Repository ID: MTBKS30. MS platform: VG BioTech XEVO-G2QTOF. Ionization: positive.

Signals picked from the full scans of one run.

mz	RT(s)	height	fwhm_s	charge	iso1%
925.599	718	3.4e2	8	-	-
363.154	718	3.1e2	9	-	-
335.204	718	2.3e2	6	-	-
351.198	718	2.3e2	5	-	-
795.562	718	1.7e2	8	-	-
186.982	718	1.5e2	8	-	-
98.511	718	1.3e2	13	-	-
504.305	719	5.7e2	10	-	-
493.838	719	3.1e2	3	-	-
772.617	719	3.1e2	4	1	32
816.642	719	3.0e2	9	-	-
482.292	719	2.9e2	12	1	28
970.646	719	2.9e2	10	1	38
860.674	719	2.8e2	3	-	-
143.123	719	2.0e2	13	-	-
527.321	719	2.0e2	7	-	-
526.816	719	1.5e2	4	-	-
154.990	719	1.5e2	9	-	-
684.556	720	2.9e2	10	-	-
971.636	720	1.9e2	8	-	-
1013.656	720	1.6e2	9	-	-
273.113	720	1.5e2	18	-	-
363.167	720	1.5e2	12	-	-
548.827	720	1.4e2	7	-	-
837.554	721	6.1e2	8	-	-
838.588	721	5.3e2	8	-	-
794.543	721	4.8e2	13	-	-
882.588	721	4.5e2	10	-	-
526.326	721	4.0e2	5	-	-
184.988	721	3.9e2	24	-	-
242.289	721	2.6e2	6	-	-
883.604	721	2.1e2	9	1	50
640.527	721	2.1e2	7	-	-
663.445	721	1.8e2	6	-	-
331.152	721	1.5e2	14	-	-
795.524	721	1.4e2	5	-	-
277.101	721	1.3e2	10	-	-
573.413	722	4.8e2	6	-	-
749.501	722	3.7e2	8	-	-
171.150	722	3.6e2	13	-	-
